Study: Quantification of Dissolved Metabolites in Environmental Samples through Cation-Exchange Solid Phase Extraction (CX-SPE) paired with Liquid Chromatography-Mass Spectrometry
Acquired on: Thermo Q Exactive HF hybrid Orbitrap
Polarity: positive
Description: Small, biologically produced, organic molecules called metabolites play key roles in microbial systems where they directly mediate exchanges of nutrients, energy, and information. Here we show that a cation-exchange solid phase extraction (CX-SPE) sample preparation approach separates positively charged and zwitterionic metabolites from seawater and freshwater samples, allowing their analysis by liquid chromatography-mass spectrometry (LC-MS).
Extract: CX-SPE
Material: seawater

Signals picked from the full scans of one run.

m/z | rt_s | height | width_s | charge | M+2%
124.040 | 392 | 2.6e4 | 62 | - | -
657.256 | 392 | 2.4e4 | 7 | - | -
194.129 | 392 | 2.1e4 | 12 | - | -
132.056 | 392 | 2.0e4 | 8 | - | -
244.118 | 392 | 1.9e4 | 31 | - | -
110.080 | 392 | 1.9e4 | 55 | - | -
121.076 | 392 | 1.8e4 | 9 | - | -
300.202 | 392 | 1.6e4 | 9 | - | -
164.093 | 392 | 1.4e4 | 7 | - | -
163.087 | 393 | 1.8e4 | 10 | - | -
227.235 | 394 | 2.4e4 | 33 | - | -
164.107 | 394 | 2.0e4 | 26 | - | -
169.097 | 394 | 2.4e4 | 68 | - | -
115.123 | 394 | 1.8e4 | 6 | - | -
304.176 | 394 | 1.8e4 | 10 | - | -
388.196 | 394 | 1.6e4 | 7 | - | -
217.107 | 395 | 2.0e4 | 39 | - | -
289.176 | 395 | 1.8e4 | 15 | - | -
126.078 | 396 | 3.5e4 | 22 | - | -
251.223 | 396 | 2.6e4 | 40 | - | -
475.297 | 396 | 1.8e4 | 12 | - | -
430.019 | 396 | 1.8e4 | 18 | - | -
493.327 | 396 | 1.6e4 | 7 | - | -
324.077 | 396 | 1.6e4 | 12 | - | -
211.107 | 396 | 1.6e4 | 8 | - | -
506.206 | 397 | 3.5e4 | 64 | - | -
225.123 | 397 | 2.1e4 | 26 | - | -
318.300 | 397 | 1.4e4 | 4 | - | -
170.081 | 398 | 3.2e4 | 22 | - | -
131.163 | 398 | 2.8e4 | 129 | - | -
108.056 | 398 | 2.2e4 | 14 | - | -
453.190 | 398 | 2.1e4 | 27 | - | -
170.027 | 398 | 2.0e4 | 7 | - | -
344.228 | 398 | 1.8e4 | 6 | - | -
61.068 | 399 | 2.0e4 | 16 | - | -
149.014 | 399 | 1.5e4 | 8 | - | -
585.640 | 399 | 1.5e4 | 8 | - | -
562.613 | 399 | 1.4e4 | 7 | - | -
668.157 | 400 | 8.4e4 | 13 | 1 | -
141.102 | 400 | 1.9e4 | 12 | - | -
178.108 | 400 | 1.8e4 | 7 | - | -
466.991 | 400 | 1.7e4 | 10 | - | -
329.171 | 400 | 1.6e4 | 4 | - | -
444.167 | 400 | 1.6e4 | 8 | - | -
370.186 | 400 | 1.5e4 | 8 | - | -
155.082 | 401 | 2.7e4 | 76 | - | -
161.096 | 401 | 1.8e4 | 26 | - | -
151.033 | 401 | 1.8e4 | 12 | - | -
297.192 | 401 | 1.7e4 | 19 | - | -
287.007 | 402 | 8.3e4 | 12 | - | -
153.102 | 402 | 2.9e4 | 47 | - | -
207.124 | 402 | 2.5e4 | 45 | - | -
646.175 | 402 | 2.2e4 | 5 | - | -
138.969 | 402 | 2.1e4 | 23 | - | -
117.103 | 402 | 2.1e4 | 34 | - | -
67.030 | 402 | 2.0e4 | 10 | - | -
194.129 | 402 | 1.9e4 | 34 | - | -
164.136 | 402 | 1.7e4 | 8 | - | -
505.221 | 403 | 6.2e4 | 62 | - | -
556.660 | 403 | 4.0e4 | 12 | - | -
226.108 | 403 | 2.6e4 | 90 | - | -
98.060 | 403 | 2.2e4 | 58 | - | -
312.041 | 403 | 2.1e4 | 26 | - | -
208.119 | 403 | 1.9e4 | 12 | - | -
90.055 | 403 | 1.8e4 | 27 | - | -
179.064 | 403 | 1.7e4 | 30 | - | -
388.196 | 403 | 1.7e4 | 8 | - | -
121.076 | 403 | 1.7e4 | 9 | - | -
136.971 | 404 | 1.9e4 | 14 | - | -
157.170 | 404 | 1.3e4 | 9 | - | -
245.095 | 405 | 2.4e4 | 8 | - | -
659.288 | 405 | 1.8e4 | 6 | - | -
167.118 | 405 | 1.7e4 | 23 | - | -
189.020 | 405 | 1.7e4 | 6 | - | -
126.077 | 406 | 3.4e4 | 10 | - | -
399.347 | 406 | 2.4e4 | 48 | - | -
261.160 | 406 | 2.3e4 | 66 | - | -
302.138 | 406 | 2.1e4 | 31 | - | -
294.134 | 406 | 2.0e4 | 40 | - | -
252.940 | 406 | 1.8e4 | 13 | - | -
140.071 | 406 | 1.8e4 | 16 | - | -
230.118 | 406 | 1.7e4 | 9 | - | -
143.118 | 407 | 2.3e4 | 74 | - | -
105.034 | 407 | 2.2e4 | 9 | - | -
662.204 | 407 | 2.0e4 | 15 | - | -
115.123 | 407 | 1.6e4 | 8 | - | -
184.108 | 407 | 1.5e4 | 8 | - | -
137.046 | 408 | 4.9e4 | 15 | - | -
108.081 | 408 | 1.7e4 | 8 | - | -
158.118 | 409 | 2.3e4 | 66 | - | -
564.259 | 409 | 1.9e4 | 10 | - | -
182.190 | 409 | 1.8e4 | 6 | - | -
167.045 | 409 | 1.6e4 | 10 | - | -
135.044 | 409 | 1.6e4 | 4 | - | -
100.040 | 409 | 1.4e4 | 8 | - | -
100.059 | 410 | 2.3e4 | 15 | - | -
177.113 | 410 | 2.1e4 | 11 | - | -
240.142 | 410 | 1.5e4 | 7 | - | -
126.055 | 411 | 1.9e4 | 22 | - | -
148.112 | 412 | 2.1e4 | 51 | - | -
224.092 | 413 | 2.3e4 | 18 | - | -
132.056 | 413 | 2.0e4 | 17 | - | -
67.030 | 413 | 1.9e4 | 7 | - | -
209.013 | 413 | 1.8e4 | 16 | - | -
397.399 | 413 | 1.8e4 | 7 | - | -
216.124 | 413 | 1.7e4 | 12 | - | -
352.047 | 413 | 1.7e4 | 6 | - | -
138.969 | 413 | 1.6e4 | 8 | - | -
289.140 | 413 | 1.5e4 | 8 | - | -
452.322 | 413 | 1.5e4 | 10 | - | -
119.090 | 415 | 1.9e4 | 4 | - | -
180.113 | 415 | 1.7e4 | 8 | - | -
722.510 | 416 | 4.0e4 | 9 | - | -
154.050 | 416 | 2.4e4 | 45 | - | -
368.601 | 416 | 2.4e4 | 10 | - | -
158.097 | 416 | 2.3e4 | 63 | - | -
163.050 | 416 | 2.2e4 | 21 | - | -
122.060 | 416 | 2.1e4 | 26 | - | -
244.118 | 416 | 2.0e4 | 24 | - | -
91.042 | 416 | 2.0e4 | 40 | - | -
233.112 | 416 | 1.5e4 | 10 | - | -
286.249 | 417 | 4.2e4 | 296 | - | -
162.113 | 417 | 3.8e4 | 22 | - | -
86.097 | 417 | 3.4e4 | 49 | - | -
335.159 | 417 | 1.8e4 | 25 | - | -
151.033 | 417 | 1.8e4 | 17 | - | -
108.045 | 417 | 1.8e4 | 6 | - | -
208.097 | 417 | 1.6e4 | 9 | - | -
680.994 | 417 | 1.5e4 | 6 | - | -
103.087 | 418 | 6.5e4 | 4 | - | -
120.081 | 418 | 2.9e4 | 68 | - | -
134.097 | 418 | 1.6e4 | 9 | - | -
112.062 | 419 | 3.0e4 | 19 | - | -
371.229 | 419 | 2.1e4 | 67 | - | -
403.234 | 419 | 1.8e4 | 5 | - | -
113.046 | 419 | 1.5e4 | 7 | - | -
421.174 | 419 | 1.4e4 | 7 | - | -
82.049 | 420 | 1.6e4 | 14 | - | -
345.181 | 420 | 1.5e4 | 10 | - | -
105.070 | 420 | 1.4e4 | 9 | - | -
65.027 | 421 | 5.3e4 | 532 | - | -
61.068 | 421 | 1.7e4 | 6 | - | -
108.056 | 422 | 2.0e4 | 13 | - | -
397.398 | 422 | 1.9e4 | 5 | - | -
288.144 | 422 | 1.8e4 | 10 | - | -
308.197 | 422 | 1.5e4 | 13 | - | -
144.102 | 423 | 7.2e4 | 24 | - | -
180.102 | 423 | 3.2e4 | 86 | - | -
181.033 | 423 | 2.7e4 | 40 | - | -
113.084 | 423 | 2.3e4 | 43 | - | -
140.959 | 423 | 2.1e4 | 16 | - | -
189.020 | 423 | 2.1e4 | 12 | - | -
431.385 | 423 | 1.7e4 | 6 | - | -
275.104 | 423 | 1.6e4 | 7 | - | -
460.270 | 423 | 1.5e4 | 7 | - | -
344.228 | 423 | 1.5e4 | 14 | - | -
193.095 | 424 | 8.3e4 | 175 | - | -
126.077 | 424 | 4.5e4 | 23 | - | -
281.150 | 424 | 3.8e4 | 54 | - | -
453.190 | 424 | 2.6e4 | 22 | - | -
430.020 | 424 | 2.0e4 | 6 | - | -
135.044 | 424 | 2.0e4 | 23 | - | -
371.327 | 424 | 1.3e4 | 7 | - | -
243.134 | 425 | 2.0e4 | 27 | - | -
108.081 | 425 | 1.5e4 | 8 | - | -
503.625 | 425 | 1.5e4 | 8 | - | -
447.691 | 425 | 3.7e4 | 9 | - | -
464.993 | 425 | 3.5e4 | 89 | - | -
521.217 | 425 | 2.1e4 | 11 | - | -
163.087 | 425 | 2.1e4 | 17 | - | -
317.171 | 425 | 1.8e4 | 10 | - | -
165.139 | 425 | 1.7e4 | 12 | - | -
164.093 | 425 | 1.5e4 | 12 | - | -
97.992 | 425 | 1.4e4 | 9 | - | -
657.255 | 427 | 4.1e4 | 57 | - | -
156.102 | 427 | 1.8e4 | 14 | - | -
182.081 | 427 | 1.7e4 | 10 | - | -
172.110 | 427 | 1.5e4 | 9 | - | -
187.144 | 427 | 1.4e4 | 10 | - | -
564.258 | 427 | 2.0e4 | 25 | - | -
462.143 | 427 | 1.7e4 | 8 | - | -
94.053 | 427 | 1.7e4 | 15 | - | -
312.144 | 428 | 1.8e4 | 15 | - | -
158.081 | 429 | 2.8e4 | 110 | - | -
148.097 | 429 | 2.5e4 | 39 | - | -
551.210 | 429 | 2.4e4 | 25 | - | -
369.102 | 429 | 2.2e4 | 35 | - | -
208.119 | 429 | 1.8e4 | 21 | - | -
235.108 | 429 | 1.8e4 | 17 | - | -
105.034 | 429 | 1.8e4 | 9 | - | -
140.107 | 429 | 1.8e4 | 15 | - | -
180.113 | 429 | 1.8e4 | 7 | - | -
138.969 | 429 | 1.8e4 | 9 | - | -
119.090 | 429 | 1.6e4 | 7 | - | -
142.080 | 430 | 2.7e4 | 7 | - | -
246.134 | 430 | 2.5e4 | 57 | - | -
245.095 | 430 | 2.0e4 | 27 | - | -
245.113 | 431 | 2.4e4 | 84 | - | -
175.098 | 431 | 2.1e4 | 16 | - | -
136.971 | 431 | 2.0e4 | 12 | - | -
